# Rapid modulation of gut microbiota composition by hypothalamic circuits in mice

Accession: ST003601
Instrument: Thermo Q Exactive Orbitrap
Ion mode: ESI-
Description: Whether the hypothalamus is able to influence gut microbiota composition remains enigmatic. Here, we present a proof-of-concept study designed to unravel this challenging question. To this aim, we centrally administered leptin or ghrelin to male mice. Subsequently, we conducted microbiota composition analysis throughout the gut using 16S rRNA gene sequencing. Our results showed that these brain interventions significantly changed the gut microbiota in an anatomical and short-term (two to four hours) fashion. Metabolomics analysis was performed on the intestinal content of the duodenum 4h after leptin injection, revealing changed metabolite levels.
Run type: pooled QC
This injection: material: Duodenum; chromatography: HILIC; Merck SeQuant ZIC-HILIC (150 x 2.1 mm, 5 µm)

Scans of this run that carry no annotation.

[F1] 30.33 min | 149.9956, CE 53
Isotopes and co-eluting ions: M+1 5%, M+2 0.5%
53.6723 | 41; 56.7600 | 47; 60.3312 | 50; 64.7749 | 39; 68.4751 | 43; 75.9471 | 53
91.9925 | 61; 92.9289 | 100; 109.4566 | 50; 116.2331 | 59

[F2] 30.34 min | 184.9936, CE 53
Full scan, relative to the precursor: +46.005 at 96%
68.9958 | 100; 82.9462 | 14; 91.9911 | 27; 95.9276 | 13; 108.0863 | 14; 114.9916 | 16
179.9848 | 15

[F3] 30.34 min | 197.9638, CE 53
61.9885 | 100; 68.9959 | 35; 160.8443 | 23; 162.8401 | 64

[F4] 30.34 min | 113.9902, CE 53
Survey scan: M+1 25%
58.2959 | 30; 60.8051 | 25; 62.1716 | 26; 66.3573 | 26; 68.9959 | 100; 69.9647 | 27
69.9994 | 87

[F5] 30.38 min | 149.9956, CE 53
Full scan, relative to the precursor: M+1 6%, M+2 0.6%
78.5236 | 12; 78.5725 | 12; 84.7165 | 11; 106.0061 | 53; 144.2004 | 12; 149.9961 | 100

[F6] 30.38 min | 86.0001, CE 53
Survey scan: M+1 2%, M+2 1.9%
58.8309 | 4; 59.4285 | 4; 61.1805 | 4; 80.0062 | 4; 86.0002 | 100

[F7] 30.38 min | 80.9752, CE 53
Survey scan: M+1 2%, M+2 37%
51.1677 | 98; 61.1824 | 98; 73.1373 | 100

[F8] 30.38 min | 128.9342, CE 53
52.8576 | 8; 55.2185 | 7; 84.9437 | 100; 86.2608 | 8; 106.7208 | 7

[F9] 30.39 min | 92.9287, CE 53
64.0068 | 38; 65.0146 | 100; 65.9986 | 39; 83.0796 | 17; 92.9289 | 85

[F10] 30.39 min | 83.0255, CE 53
59.2388 | 6; 59.8876 | 5; 83.0256 | 100

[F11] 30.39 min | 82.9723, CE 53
75.0421 | 100

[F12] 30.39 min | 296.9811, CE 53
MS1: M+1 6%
66.9684 | 5; 68.9959 | 100; 79.9577 | 10; 91.9144 | 6; 91.9905 | 15; 112.9873 | 18
119.0518 | 15; 183.0132 | 23

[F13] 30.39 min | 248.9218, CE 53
61.9885 | 38; 91.9907 | 46; 99.9265 | 100; 109.9715 | 21; 241.0820 | 23

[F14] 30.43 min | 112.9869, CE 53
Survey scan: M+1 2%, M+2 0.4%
68.9958 | 100; 112.9872 | 4

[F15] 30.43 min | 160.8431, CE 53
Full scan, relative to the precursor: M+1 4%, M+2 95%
52.2624 | 2; 56.1721 | 2; 59.5292 | 2; 64.2920 | 2; 101.9292 | 3; 160.8433 | 100

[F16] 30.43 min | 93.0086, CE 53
64.0066 | 42; 65.0146 | 74; 65.9986 | 34; 71.0914 | 16; 93.0105 | 100

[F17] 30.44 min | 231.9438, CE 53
60.9105 | 4; 61.9883 | 100; 91.9918 | 11; 99.9271 | 21

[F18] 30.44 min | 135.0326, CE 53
65.0146 | 61; 66.0098 | 43; 91.9911 | 42; 92.0263 | 100; 110.1449 | 28; 122.1456 | 27
135.0325 | 86

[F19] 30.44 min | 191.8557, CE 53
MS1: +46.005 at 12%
61.9883 | 100; 66.0100 | 11; 82.0617 | 11; 87.0030 | 10; 91.9900 | 16; 92.9992 | 12
121.0763 | 10; 133.8873 | 10; 145.8646 | 18; 163.8736 | 15

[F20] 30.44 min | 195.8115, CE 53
55.9199 | 14; 61.9884 | 19; 69.9255 | 18; 81.0115 | 16; 82.9095 | 16; 91.9901 | 28
160.8434 | 100

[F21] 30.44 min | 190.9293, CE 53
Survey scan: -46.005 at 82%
51.5621 | 70; 52.8286 | 68; 63.6964 | 69; 63.8866 | 78; 87.9261 | 87; 91.9921 | 100

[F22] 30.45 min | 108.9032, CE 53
54.7763 | 80; 59.4500 | 73; 61.8064 | 74; 102.5240 | 100

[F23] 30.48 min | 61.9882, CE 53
61.9883 | 100

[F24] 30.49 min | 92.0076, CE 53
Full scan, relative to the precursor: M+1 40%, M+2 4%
53.7101 | 72; 54.1240 | 84; 55.2070 | 100; 56.4626 | 89; 57.7023 | 83; 82.0872 | 92

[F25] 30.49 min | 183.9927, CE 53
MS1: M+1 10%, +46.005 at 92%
68.9958 | 100; 69.9992 | 44; 91.9929 | 4; 102.9957 | 2; 112.9872 | 10; 113.9903 | 21

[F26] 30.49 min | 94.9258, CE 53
56.7825 | 25; 59.8683 | 24; 70.1518 | 26; 85.0294 | 28; 91.9905 | 50; 94.9264 | 100

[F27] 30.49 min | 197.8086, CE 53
61.9884 | 100; 68.9962 | 38; 71.0306 | 11; 160.8427 | 12; 162.8410 | 53; 175.0562 | 14
197.8098 | 16

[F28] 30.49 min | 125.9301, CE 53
59.0399 | 22; 65.9988 | 40; 91.9894 | 34; 93.8696 | 24; 100.9838 | 24; 105.8995 | 23
122.9738 | 26; 125.9306 | 100

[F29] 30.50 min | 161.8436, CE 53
51.9394 | 47; 88.3841 | 48; 91.9919 | 100; 103.1754 | 49; 112.8087 | 50; 115.9223 | 47

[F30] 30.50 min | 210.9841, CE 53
50.1727 | 36; 59.8355 | 40; 60.3550 | 40; 68.9958 | 100; 91.9895 | 79; 113.9700 | 48

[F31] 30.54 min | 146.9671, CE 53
61.9883 | 100

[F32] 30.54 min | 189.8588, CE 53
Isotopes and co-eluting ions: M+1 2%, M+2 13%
61.9883 | 100; 62.0522 | 2; 78.1111 | 2; 126.1583 | 3; 143.8665 | 43; 161.8772 | 33
189.8586 | 3

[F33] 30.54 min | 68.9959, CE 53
50.5525 | 97; 53.3503 | 100; 62.4332 | 92

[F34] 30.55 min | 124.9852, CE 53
61.9883 | 100; 91.9917 | 8; 94.0083 | 5; 96.9610 | 14

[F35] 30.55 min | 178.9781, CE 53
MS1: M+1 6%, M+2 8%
84.9912 | 100; 91.9895 | 23; 150.0163 | 13; 163.1895 | 14

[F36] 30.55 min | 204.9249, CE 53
55.7561 | 8; 59.4500 | 6; 60.9261 | 8; 61.9883 | 100; 77.1206 | 7; 91.9929 | 13
98.5924 | 7

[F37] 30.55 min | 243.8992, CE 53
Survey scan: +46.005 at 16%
61.9883 | 100; 66.9816 | 10; 82.9956 | 10; 91.9926 | 20

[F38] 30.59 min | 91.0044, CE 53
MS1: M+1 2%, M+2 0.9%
54.5574 | 100; 54.9092 | 91; 55.3594 | 92; 65.7714 | 96; 66.9316 | 88

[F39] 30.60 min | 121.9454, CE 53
61.9883 | 100; 91.9894 | 3; 114.9924 | 2

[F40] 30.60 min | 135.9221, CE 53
55.0841 | 4; 58.9904 | 4; 59.9782 | 4; 61.9883 | 100; 90.1182 | 5
